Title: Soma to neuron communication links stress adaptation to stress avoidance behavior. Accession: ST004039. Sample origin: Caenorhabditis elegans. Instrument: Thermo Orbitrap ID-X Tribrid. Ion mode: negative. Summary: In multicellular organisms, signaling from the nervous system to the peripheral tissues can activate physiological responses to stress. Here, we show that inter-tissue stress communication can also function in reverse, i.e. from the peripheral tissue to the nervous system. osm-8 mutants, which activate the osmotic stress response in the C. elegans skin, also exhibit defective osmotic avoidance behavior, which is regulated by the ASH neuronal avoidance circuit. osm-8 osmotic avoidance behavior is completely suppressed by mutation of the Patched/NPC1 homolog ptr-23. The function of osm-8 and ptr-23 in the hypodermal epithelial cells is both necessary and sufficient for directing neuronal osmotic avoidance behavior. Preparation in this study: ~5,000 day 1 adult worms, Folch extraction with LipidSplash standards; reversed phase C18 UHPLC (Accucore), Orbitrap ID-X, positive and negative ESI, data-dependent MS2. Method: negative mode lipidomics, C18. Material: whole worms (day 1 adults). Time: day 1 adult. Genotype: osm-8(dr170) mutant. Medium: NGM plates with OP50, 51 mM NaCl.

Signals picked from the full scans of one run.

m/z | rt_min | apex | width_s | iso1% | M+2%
281.1033 | 15.19 | 4.1e4 | 9 | - | -
822.5622 | 15.22 | 1.4e5 | 8 | - | -
411.3478 | 15.22 | 7.1e4 | 119 | - | -
321.1918 | 15.22 | 5.2e4 | 78 | - | -
453.2339 | 15.22 | 4.9e4 | 56 | - | -
814.5963 | 15.24 | 2.4e5 | 8 | 47 | -
676.5279 | 15.24 | 1.5e5 | 9 | - | -
637.5048 | 15.24 | 1.3e5 | 8 | - | -
691.5647 | 15.24 | 1.1e5 | 6 | - | -
802.5959 | 15.24 | 1.1e5 | 8 | - | -
385.2957 | 15.24 | 7.3e4 | 207 | - | -
397.2229 | 15.24 | 6.7e4 | 152 | - | -
587.3072 | 15.24 | 6.5e4 | 17 | - | -
515.3224 | 15.24 | 6.0e4 | 154 | - | -
483.3687 | 15.24 | 5.6e4 | 12 | - | -
507.2809 | 15.24 | 5.5e4 | 49 | - | -
371.1345 | 15.24 | 5.1e4 | 38 | - | -
545.3331 | 15.24 | 4.9e4 | 43 | - | -
663.5202 | 15.24 | 4.6e4 | 11 | - | -
415.3062 | 15.24 | 4.6e4 | 11 | - | -
353.3059 | 15.24 | 4.4e4 | 117 | - | -
435.1870 | 15.24 | 4.4e4 | 58 | - | -
425.2177 | 15.24 | 4.3e4 | 41 | - | -
589.3591 | 15.24 | 4.0e4 | 24 | - | -
543.2444 | 15.24 | 4.0e4 | 27 | - | -
815.5438 | 15.27 | 1.9e5 | 12 | 57 | -
491.2496 | 15.27 | 1.6e5 | 40 | - | -
764.5594 | 15.27 | 1.4e5 | 11 | 53 | -
810.5626 | 15.27 | 1.1e5 | 6 | - | -
803.5801 | 15.27 | 8.6e4 | 8 | - | -
521.2604 | 15.27 | 7.9e4 | 30 | - | -
355.2487 | 15.27 | 7.5e4 | 70 | - | -
441.2128 | 15.27 | 6.9e4 | 65 | - | -
411.3114 | 15.27 | 6.8e4 | 27 | - | -
416.2369 | 15.27 | 5.8e4 | 49 | - | -
369.2280 | 15.27 | 5.4e4 | 23 | - | -
357.1188 | 15.27 | 5.1e4 | 52 | - | -
499.2910 | 15.27 | 5.0e4 | 67 | - | -
607.3334 | 15.27 | 4.9e4 | 21 | - | -
455.3011 | 15.27 | 4.8e4 | 20 | - | -
575.2707 | 15.27 | 4.6e4 | 41 | - | -
577.2865 | 15.27 | 4.6e4 | 46 | - | -
389.2543 | 15.27 | 4.4e4 | 15 | - | -
770.6128 | 15.29 | 2.2e5 | 8 | 43 | -
459.2598 | 15.29 | 1.5e5 | 27 | - | -
533.2967 | 15.29 | 1.2e5 | 30 | - | -
367.2852 | 15.29 | 7.7e4 | 122 | - | -
475.2910 | 15.29 | 7.6e4 | 61 | - | -
315.2177 | 15.29 | 7.5e4 | 11 | - | -
443.3013 | 15.29 | 6.0e4 | 32 | - | -
446.2475 | 15.29 | 6.0e4 | 87 | - | -
605.3178 | 15.29 | 5.8e4 | 93 | - | -
589.2865 | 15.29 | 5.7e4 | 107 | - | -
483.3324 | 15.29 | 5.7e4 | 17 | - | -
573.3280 | 15.29 | 5.6e4 | 32 | - | -
280.2363 | 15.29 | 5.5e4 | 44 | - | -
439.3062 | 15.29 | 4.7e4 | 23 | - | -
345.1189 | 15.29 | 4.7e4 | 93 | - | -
332.1796 | 15.29 | 4.6e4 | 14 | - | -
559.3487 | 15.29 | 4.4e4 | 53 | - | -
254.2206 | 15.29 | 4.4e4 | 38 | - | -
415.1606 | 15.29 | 4.4e4 | 27 | - | -
551.3073 | 15.29 | 4.3e4 | 32 | - | -
474.2425 | 15.29 | 4.1e4 | 11 | - | -
820.6066 | 15.32 | 1.3e5 | 9 | - | -
383.2800 | 15.32 | 1.2e5 | 23 | - | -
1488.0990 | 15.32 | 1.2e5 | 6 | 103 | -
385.2230 | 15.32 | 1.1e5 | 120 | - | -
833.6105 | 15.32 | 9.3e4 | 8 | - | -
473.2748 | 15.32 | 9.1e4 | 30 | - | -
353.1967 | 15.32 | 8.1e4 | 40 | - | -
325.3112 | 15.32 | 5.8e4 | 190 | - | -
305.1241 | 15.32 | 5.6e4 | 46 | - | -
563.2708 | 15.32 | 5.5e4 | 510 | - | -
409.3321 | 15.32 | 5.1e4 | 53 | - | -
261.1707 | 15.32 | 4.9e4 | 43 | - | -
543.3172 | 15.32 | 4.6e4 | 26 | - | -
489.3067 | 15.32 | 4.3e4 | 9 | - | -
323.1499 | 15.32 | 4.2e4 | 78 | - | -
559.2758 | 15.32 | 4.2e4 | 62 | - | -
397.2593 | 15.32 | 3.9e4 | 24 | - | -
485.3115 | 15.32 | 3.9e4 | 9 | - | -
812.5418 | 15.34 | 1.7e5 | 11 | - | -
850.6291 | 15.34 | 1.0e5 | 15 | 56 | -
577.3230 | 15.34 | 5.9e4 | 64 | - | -
497.3845 | 15.34 | 4.5e4 | 14 | - | -
565.2864 | 15.34 | 4.3e4 | 20 | - | -
928.6251 | 15.37 | 1.6e5 | 8 | 43 | -
469.3532 | 15.37 | 5.8e4 | 23 | - | -
359.2437 | 15.37 | 5.6e4 | 85 | - | -
503.2133 | 15.37 | 4.6e4 | 9 | - | -
405.2492 | 15.37 | 4.5e4 | 33 | - | -
471.3326 | 15.37 | 4.1e4 | 17 | - | -
887.6819 | 15.39 | 1.0e5 | 6 | 70 | -
817.6430 | 15.39 | 6.9e4 | 6 | - | -
258.1428 | 15.39 | 4.9e4 | 20 | - | -
463.3277 | 15.39 | 4.6e4 | 9 | - | -
455.2649 | 15.39 | 4.6e4 | 50 | - | -
784.5467 | 15.42 | 1.9e5 | 8 | - | -
772.5854 | 15.42 | 1.1e5 | 8 | - | -
523.5093 | 15.42 | 9.5e4 | 6 | - | -
624.5572 | 15.42 | 8.7e4 | 6 | - | -
401.2906 | 15.42 | 4.7e4 | 11 | - | -
543.2811 | 15.42 | 4.5e4 | 41 | - | -
309.1343 | 15.42 | 4.2e4 | 6 | - | -
1430.0960 | 15.44 | 1.2e5 | 5 | - | -
267.1602 | 15.44 | 5.4e4 | 30 | - | -
257.2121 | 15.44 | 4.1e4 | 30 | - | -
1455.0991 | 15.47 | 2.2e5 | 6 | - | -
789.5394 | 15.47 | 9.6e4 | 6 | - | -
775.5855 | 15.47 | 9.1e4 | 6 | - | -
890.5495 | 15.47 | 8.0e4 | 8 | 64 | -
776.5829 | 15.47 | 7.5e4 | 8 | - | -
445.2805 | 15.47 | 5.7e4 | 99 | - | -
469.2441 | 15.47 | 4.9e4 | 41 | - | -
437.2027 | 15.47 | 4.7e4 | 44 | - | -
376.2054 | 15.47 | 4.2e4 | 6 | - | -
811.5212 | 15.47 | 4.2e4 | 6 | - | -
327.1084 | 15.47 | 4.1e4 | 23 | - | -
830.5909 | 15.49 | 2.3e5 | 6 | 49 | -
663.5205 | 15.49 | 1.8e5 | 14 | - | -
814.5961 | 15.49 | 1.3e5 | 8 | - | -
457.3169 | 15.49 | 4.3e4 | 29 | - | -
367.1760 | 15.49 | 3.8e4 | 17 | - | -
481.2288 | 15.52 | 5.0e4 | 24 | - | -
865.6359 | 15.55 | 1.9e5 | 8 | - | -
944.6642 | 15.55 | 1.6e5 | 8 | 47 | -
838.6170 | 15.55 | 1.6e5 | 8 | - | -
555.5358 | 15.55 | 1.4e5 | 6 | - | -
454.1927 | 15.55 | 3.9e4 | 18 | - | -
771.6352 | 15.57 | 2.4e5 | 6 | - | -
510.2192 | 15.57 | 4.1e4 | 9 | - | -
452.1770 | 15.57 | 4.0e4 | 17 | - | -
254.2206 | 15.60 | 3.8e4 | 9 | - | -
523.5094 | 15.62 | 1.3e5 | 6 | - | -
764.5592 | 15.62 | 1.0e5 | 9 | 43 | -
827.5886 | 15.62 | 9.8e4 | 8 | - | -
818.6279 | 15.62 | 7.6e4 | 6 | - | -
664.5239 | 15.62 | 7.6e4 | 11 | - | -
954.6404 | 15.62 | 7.1e4 | 14 | - | -
299.0061 | 15.62 | 3.9e4 | 9 | - | -
766.5753 | 15.65 | 2.6e5 | 11 | 39 | -
365.2672 | 15.65 | 1.2e5 | 26 | - | -
928.6246 | 15.65 | 4.4e4 | 6 | - | -
494.2238 | 15.65 | 4.3e4 | 12 | - | -
772.5822 | 15.67 | 1.9e5 | 12 | 42 | -
755.5787 | 15.67 | 1.3e5 | 14 | - | -
625.5049 | 15.67 | 8.4e4 | 14 | - | -
337.2361 | 15.67 | 5.4e4 | 41 | - | -
317.9766 | 15.67 | 4.9e4 | 23 | - | -
448.2269 | 15.67 | 3.7e4 | 11 | - | -
297.0471 | 15.70 | 1.2e5 | 8 | - | -
626.5080 | 15.70 | 6.6e4 | 9 | - | -
314.0776 | 15.70 | 6.6e4 | 6 | - | -
742.5715 | 15.70 | 5.6e4 | 11 | - | -
800.5805 | 15.72 | 2.1e5 | 8 | - | -
775.5853 | 15.72 | 1.4e5 | 6 | - | -
852.5727 | 15.72 | 8.0e4 | 6 | - | -
436.1822 | 15.72 | 4.1e4 | 20 | - | -
802.5961 | 15.75 | 2.1e5 | 8 | 63 | -
892.5649 | 15.75 | 1.4e5 | 8 | - | -
1480.1093 | 15.75 | 1.2e5 | 6 | - | -
791.5552 | 15.75 | 1.1e5 | 8 | - | -
714.3008 | 15.75 | 9.2e4 | 6 | - | -
716.5098 | 15.75 | 6.8e4 | 6 | - | -
485.4573 | 15.77 | 2.7e5 | 6 | 28 | -
838.3060 | 15.77 | 1.3e5 | 6 | - | -
800.3606 | 15.77 | 1.2e5 | 6 | - | -
652.5237 | 15.77 | 7.3e4 | 9 | - | -
772.5470 | 15.77 | 6.0e4 | 6 | - | -
819.6593 | 15.77 | 5.1e4 | 6 | - | -
1420.1097 | 15.77 | 4.9e4 | 6 | - | -
519.3174 | 15.77 | 4.8e4 | 97 | - | -
280.2363 | 15.77 | 4.8e4 | 70 | - | -
718.5387 | 15.80 | 2.6e5 | 8 | 44 | -
806.5697 | 15.80 | 2.5e5 | 8 | 60 | -
830.5906 | 15.80 | 7.1e4 | 8 | - | -
427.2700 | 15.80 | 6.8e4 | 177 | - | -
369.2281 | 15.80 | 6.8e4 | 30 | - | -
357.1186 | 15.80 | 4.6e4 | 37 | - | -
362.1901 | 15.80 | 4.3e4 | 29 | - | -
392.2005 | 15.80 | 4.0e4 | 18 | - | -
717.5638 | 15.82 | 1.7e5 | 8 | - | -
630.5234 | 15.82 | 1.0e5 | 9 | - | -
330.1639 | 15.82 | 7.1e4 | 212 | - | -
531.2447 | 15.82 | 6.5e4 | 116 | - | -
376.1692 | 15.82 | 6.4e4 | 43 | - | -
416.0218 | 15.82 | 5.8e4 | 53 | - | -
517.2288 | 15.82 | 5.5e4 | 73 | - | -
393.1764 | 15.82 | 5.3e4 | 15 | - | -
432.9533 | 15.82 | 5.1e4 | 33 | - | -
357.2643 | 15.82 | 5.0e4 | 15 | - | -
455.3011 | 15.82 | 4.0e4 | 24 | - | -
545.3326 | 15.82 | 4.0e4 | 14 | - | -
294.1790 | 15.82 | 3.8e4 | 11 | - | -
796.5465 | 15.85 | 1.8e5 | 8 | 63 | -
445.2078 | 15.85 | 1.6e5 | 44 | - | -
702.5163 | 15.85 | 1.5e5 | 8 | - | -
377.2179 | 15.85 | 1.0e5 | 155 | - | -
807.5498 | 15.85 | 7.3e4 | 6 | - | -
415.2700 | 15.85 | 7.0e4 | 32 | - | -
371.1345 | 15.85 | 6.5e4 | 56 | - | -
411.2386 | 15.85 | 5.4e4 | 9 | - | -
443.3012 | 15.85 | 4.8e4 | 87 | - | -
389.1449 | 15.85 | 4.8e4 | 35 | - | -
469.2441 | 15.85 | 4.6e4 | 12 | - | -
383.3163 | 15.85 | 4.5e4 | 11 | - | -
253.1808 | 15.85 | 4.1e4 | 9 | - | -
459.1870 | 15.85 | 3.8e4 | 14 | - | -
270.2519 | 15.85 | 3.7e4 | 26 | - | -
834.5625 | 15.88 | 2.0e5 | 6 | 48 | -
782.5699 | 15.88 | 2.0e5 | 8 | - | -
411.2022 | 15.88 | 5.5e4 | 70 | - | -
445.2805 | 15.88 | 5.5e4 | 14 | - | -
459.2961 | 15.88 | 5.5e4 | 76 | - | -
397.2958 | 15.88 | 5.0e4 | 20 | - | -
301.2172 | 15.88 | 4.9e4 | 59 | - | -
513.2703 | 15.88 | 4.9e4 | 17 | - | -
559.3486 | 15.88 | 4.8e4 | 18 | - | -
476.2580 | 15.88 | 4.7e4 | 61 | - | -
499.2910 | 15.88 | 4.6e4 | 30 | - | -
416.2368 | 15.88 | 4.3e4 | 41 | - | -
689.5361 | 15.90 | 1.3e5 | 15 | - | -
409.4049 | 15.90 | 5.4e4 | 15 | - | -
314.0099 | 15.90 | 5.3e4 | 38 | - | -
270.2155 | 15.90 | 5.3e4 | 9 | - | -
395.3164 | 15.90 | 4.9e4 | 52 | - | -
534.3000 | 15.90 | 4.4e4 | 12 | - | -
490.2737 | 15.90 | 4.0e4 | 17 | - | -
954.6404 | 15.93 | 2.1e5 | 9 | 66 | -
849.6693 | 15.93 | 1.1e5 | 9 | - | -
573.2914 | 15.93 | 5.8e4 | 17 | - | -
662.5495 | 15.95 | 6.2e4 | 6 | - | -
543.3173 | 15.95 | 4.7e4 | 21 | - | -
469.3533 | 15.95 | 4.4e4 | 33 | - | -
595.5418 | 15.95 | 4.4e4 | 9 | - | -
689.5679 | 15.98 | 1.3e5 | 8 | - | -
995.6641 | 15.98 | 8.0e4 | 6 | - | -
817.6432 | 15.98 | 5.4e4 | 6 | - | -
886.6530 | 15.98 | 4.8e4 | 8 | - | -
273.9786 | 15.98 | 4.0e4 | 8 | - | -
681.6033 | 16.00 | 2.6e5 | 6 | - | -
678.5392 | 16.00 | 1.5e5 | 12 | - | -
764.5595 | 16.00 | 1.4e5 | 6 | - | -
794.5697 | 16.03 | 2.3e5 | 6 | 70 | -
477.3067 | 16.05 | 4.0e4 | 14 | - | -
893.6957 | 16.08 | 2.4e5 | 8 | - | -
680.5832 | 16.08 | 1.1e5 | 8 | - | -
513.2704 | 16.08 | 6.0e4 | 29 | - | -
499.3274 | 16.08 | 4.5e4 | 17 | - | -
425.2906 | 16.08 | 4.0e4 | 32 | - | -
295.1549 | 16.08 | 3.7e4 | 32 | - | -
944.6122 | 16.10 | 2.1e5 | 8 | 74 | -
798.5630 | 16.10 | 1.8e5 | 11 | - | -
930.6884 | 16.10 | 1.4e5 | 6 | - | -
898.6228 | 16.10 | 1.0e5 | 6 | - | -
1068.9025 | 16.10 | 9.7e4 | 6 | - | -
944.6753 | 16.10 | 7.9e4 | 8 | - | -
822.5629 | 16.10 | 7.6e4 | 14 | 60 | -
1008.6567 | 16.10 | 6.5e4 | 8 | - | -
454.1927 | 16.10 | 5.8e4 | 15 | - | -
404.2005 | 16.10 | 5.7e4 | 84 | - | -
346.1586 | 16.10 | 5.7e4 | 68 | - | -
301.0929 | 16.10 | 5.7e4 | 81 | - | -
485.2026 | 16.10 | 5.5e4 | 18 | - | -
565.2866 | 16.10 | 5.4e4 | 35 | - | -
551.3073 | 16.10 | 4.9e4 | 14 | - | -
388.2056 | 16.10 | 4.7e4 | 67 | - | -
603.3021 | 16.10 | 4.6e4 | 15 | - | -
467.3375 | 16.10 | 4.2e4 | 21 | - | -
503.2130 | 16.10 | 4.2e4 | 33 | - | -
587.3070 | 16.10 | 3.7e4 | 8 | - | -
537.2550 | 16.10 | 3.7e4 | 17 | - | -
625.5231 | 16.13 | 2.4e5 | 6 | - | -
814.5958 | 16.13 | 1.3e5 | 9 | 50 | -
830.6285 | 16.13 | 1.1e5 | 9 | - | -
453.2340 | 16.13 | 6.2e4 | 41 | - | -
561.3280 | 16.13 | 5.2e4 | 91 | - | -
563.2707 | 16.13 | 5.1e4 | 39 | - | -
491.2131 | 16.13 | 5.0e4 | 73 | - | -
559.2758 | 16.13 | 4.7e4 | 35 | - | -
436.1822 | 16.13 | 4.5e4 | 52 | - | -
323.1500 | 16.13 | 4.2e4 | 20 | - | -
415.1605 | 16.13 | 4.0e4 | 18 | - | -
861.6436 | 16.15 | 1.0e5 | 12 | - | -
585.3288 | 16.15 | 1.0e5 | 11 | - | -
639.5204 | 16.15 | 9.3e4 | 11 | - | -
267.1602 | 16.15 | 3.8e4 | 11 | - | -
836.5774 | 16.18 | 1.5e5 | 6 | 43 | -
943.6712 | 16.18 | 1.1e5 | 12 | - | -
844.6065 | 16.18 | 8.6e4 | 9 | - | -
727.5517 | 16.18 | 8.0e4 | 6 | - | -
481.2289 | 16.18 | 5.3e4 | 47 | - | -
393.1764 | 16.18 | 4.1e4 | 23 | - | -
864.6438 | 16.18 | 4.1e4 | 11 | - | -
704.5105 | 16.23 | 2.2e5 | 8 | 43 | -
782.5700 | 16.23 | 1.3e5 | 6 | - | -
677.4914 | 16.23 | 1.0e5 | 6 | - | -
811.5941 | 16.25 | 1.6e5 | 6 | - | -
305.0231 | 16.25 | 4.4e4 | 8 | - | -
949.6851 | 16.28 | 1.2e5 | 6 | 52 | -
840.5730 | 16.28 | 8.8e4 | 6 | - | -
317.9767 | 16.28 | 4.7e4 | 20 | - | -
455.2286 | 16.28 | 4.7e4 | 47 | - | -
852.5727 | 16.31 | 2.0e5 | 11 | 55 | -
766.5747 | 16.31 | 1.0e5 | 8 | - | -
976.7018 | 16.31 | 6.6e4 | 6 | - | -
549.2551 | 16.31 | 4.7e4 | 59 | - | -
489.2341 | 16.33 | 1.4e5 | 207 | - | -
906.5808 | 16.33 | 1.0e5 | 9 | - | -
334.1588 | 16.33 | 6.3e4 | 184 | - | -
589.2865 | 16.33 | 6.0e4 | 17 | - | -
359.2438 | 16.33 | 5.0e4 | 23 | - | -
483.3688 | 16.33 | 4.7e4 | 18 | - | -
416.2368 | 16.33 | 4.6e4 | 21 | - | -
258.1427 | 16.33 | 4.2e4 | 26 | - | -
645.5579 | 16.36 | 1.1e5 | 6 | - | -
805.5707 | 16.36 | 1.0e5 | 8 | - | -
622.5196 | 16.36 | 8.5e4 | 6 | - | -
842.6270 | 16.36 | 8.2e4 | 8 | - | -
829.5589 | 16.36 | 7.9e4 | 8 | - | -
314.0099 | 16.36 | 7.1e4 | 21 | - | -
649.5389 | 16.36 | 7.0e4 | 6 | - | -
341.1238 | 16.36 | 6.8e4 | 225 | - | -
476.2580 | 16.36 | 6.3e4 | 43 | - | -
485.2754 | 16.36 | 5.8e4 | 36 | - | -
708.5796 | 16.36 | 5.7e4 | 6 | - | -
499.2546 | 16.36 | 5.4e4 | 52 | - | -
474.2425 | 16.36 | 4.5e4 | 14 | - | -
559.3486 | 16.36 | 4.1e4 | 21 | - | -
416.2005 | 16.36 | 4.0e4 | 30 | - | -
253.1809 | 16.36 | 3.8e4 | 17 | - | -
431.2284 | 16.38 | 2.6e5 | 664 | - | -
759.6011 | 16.38 | 1.4e5 | 9 | 63 | -
808.5847 | 16.38 | 1.3e5 | 6 | - | -
455.2648 | 16.38 | 8.3e4 | 40 | - | -
431.2648 | 16.38 | 6.7e4 | 52 | - | -
387.2749 | 16.38 | 6.6e4 | 46 | - | -
573.2917 | 16.38 | 6.3e4 | 21 | - | -
261.1707 | 16.38 | 4.7e4 | 38 | - | -
469.2078 | 16.38 | 4.3e4 | 24 | - | -
323.1864 | 16.38 | 3.8e4 | 11 | - | -
1434.1271 | 16.41 | 2.7e5 | 6 | 83 | -
295.2278 | 16.41 | 6.3e4 | 132 | - | -
274.1013 | 16.41 | 5.0e4 | 9 | - | -
507.3539 | 16.41 | 4.4e4 | 27 | - | -
779.5545 | 16.43 | 1.2e5 | 8 | - | -
845.6741 | 16.43 | 1.0e5 | 6 | - | -
880.5649 | 16.43 | 8.8e4 | 6 | - | -
537.3464 | 16.43 | 7.2e4 | 85 | - | -
942.6401 | 16.43 | 6.5e4 | 8 | - | -
844.6068 | 16.46 | 1.2e5 | 8 | - | -
981.7110 | 16.46 | 8.8e4 | 6 | - | -
469.2441 | 16.48 | 4.2e4 | 26 | - | -
828.6562 | 16.51 | 1.2e5 | 6 | - | -
411.2022 | 16.51 | 5.4e4 | 43 | - | -
389.1451 | 16.51 | 4.1e4 | 14 | - | -
641.5471 | 16.53 | 8.4e4 | 8 | - | -
1472.1425 | 16.53 | 8.0e4 | 6 | 106 | -
507.2809 | 16.53 | 7.0e4 | 17 | - | -
529.3016 | 16.53 | 6.5e4 | 43 | - | -
485.3119 | 16.53 | 5.2e4 | 14 | - | -
415.3063 | 16.53 | 5.2e4 | 17 | - | -
257.2122 | 16.53 | 4.4e4 | 65 | - | -
340.2936 | 16.53 | 4.3e4 | 58 | - | -
791.5552 | 16.56 | 2.4e5 | 11 | 50 | -
702.5433 | 16.56 | 2.4e5 | 8 | - | -
730.5996 | 16.56 | 2.2e5 | 8 | 52 | -
754.6182 | 16.56 | 1.8e5 | 8 | - | -
654.5680 | 16.56 | 9.5e4 | 6 | - | -
750.5863 | 16.56 | 6.6e4 | 8 | - | -
301.2172 | 16.56 | 6.2e4 | 32 | - | -
462.2425 | 16.56 | 6.1e4 | 116 | - | -
469.3535 | 16.56 | 5.0e4 | 17 | - | -
1480.1091 | 16.58 | 2.2e5 | 9 | 86 | 57
297.0471 | 16.58 | 1.8e5 | 6 | - | -
471.2961 | 16.58 | 6.3e4 | 30 | - | -
432.9534 | 16.58 | 6.3e4 | 37 | - | -
886.5478 | 16.58 | 6.2e4 | 9 | - | -
545.3332 | 16.58 | 6.1e4 | 14 | - | -
420.2318 | 16.58 | 5.9e4 | 79 | - | -
415.1607 | 16.58 | 5.7e4 | 34 | - | -
389.2541 | 16.58 | 5.7e4 | 8 | - | -
479.2497 | 16.58 | 5.4e4 | 67 | - | -
305.1242 | 16.58 | 5.3e4 | 132 | - | -
258.1063 | 16.58 | 5.3e4 | 15 | - | -
454.1930 | 16.58 | 3.8e4 | 20 | - | -
766.5748 | 16.61 | 1.1e5 | 6 | - | -
575.3436 | 16.61 | 6.0e4 | 78 | - | -
281.1031 | 16.61 | 5.4e4 | 82 | - | -
459.1868 | 16.61 | 5.0e4 | 15 | - | -
446.2475 | 16.61 | 4.8e4 | 18 | - | -
563.3072 | 16.61 | 4.5e4 | 84 | - | -
294.1792 | 16.61 | 4.2e4 | 24 | - | -
776.4171 | 16.64 | 2.3e5 | 5 | - | -
892.5647 | 16.64 | 1.5e5 | 11 | 58 | -
813.5373 | 16.64 | 7.4e4 | 11 | - | -
905.5205 | 16.64 | 6.9e4 | 9 | - | -
369.2829 | 16.64 | 5.6e4 | 44 | - | -
577.2864 | 16.64 | 4.8e4 | 56 | - | -
